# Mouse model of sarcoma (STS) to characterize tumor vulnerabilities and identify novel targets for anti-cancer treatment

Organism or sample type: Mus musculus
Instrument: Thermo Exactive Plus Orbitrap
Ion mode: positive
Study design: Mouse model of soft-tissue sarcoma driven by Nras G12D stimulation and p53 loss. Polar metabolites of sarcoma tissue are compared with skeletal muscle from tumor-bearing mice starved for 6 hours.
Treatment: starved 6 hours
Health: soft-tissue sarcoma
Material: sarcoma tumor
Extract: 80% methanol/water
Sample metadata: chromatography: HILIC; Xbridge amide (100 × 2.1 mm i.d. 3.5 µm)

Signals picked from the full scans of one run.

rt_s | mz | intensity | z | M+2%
124 | 575.503 | 2.9e4 | - | -
125 | 314.306 | 3.9e5 | 1 | -
125 | 331.285 | 3.3e5 | 1 | -
125 | 313.274 | 1.9e5 | 1 | -
125 | 181.026 | 1.4e5 | - | -
125 | 348.311 | 7.9e4 | - | -
125 | 106.065 | 7.6e4 | - | -
125 | 374.327 | 7.2e4 | - | -
125 | 171.157 | 5.7e4 | - | -
125 | 86.060 | 4.9e4 | - | -
125 | 528.338 | 4.3e4 | - | -
125 | 103.087 | 4.2e4 | - | -
125 | 124.043 | 3.4e4 | - | -
125 | 144.121 | 3.0e4 | - | -
126 | 357.300 | 2.5e5 | 1 | -
126 | 344.228 | 1.6e5 | - | -
126 | 627.604 | 1.5e5 | 1 | -
126 | 146.118 | 1.4e5 | - | -
126 | 485.359 | 1.1e5 | - | -
126 | 296.295 | 8.7e4 | - | -
126 | 388.255 | 8.6e4 | - | -
126 | 609.593 | 6.5e4 | 1 | -
126 | 245.186 | 4.1e4 | - | -
126 | 224.077 | 3.9e4 | - | -
126 | 89.060 | 3.4e4 | - | -
126 | 196.097 | 3.3e4 | - | -
126 | 135.102 | 2.9e4 | - | -
126 | 163.133 | 2.9e4 | - | -
126 | 151.033 | 2.3e4 | - | -
127 | 283.176 | 2.1e5 | 1 | -
127 | 195.123 | 1.9e5 | - | -
127 | 159.113 | 1.0e5 | - | -
127 | 240.072 | 5.7e4 | - | -
127 | 72.045 | 5.6e4 | - | -
127 | 253.165 | 5.2e4 | - | -
127 | 190.054 | 4.7e4 | - | -
127 | 168.961 | 3.0e4 | - | -
127 | 133.086 | 2.9e4 | - | -
128 | 117.102 | 1.8e5 | - | -
128 | 176.038 | 1.2e5 | - | -
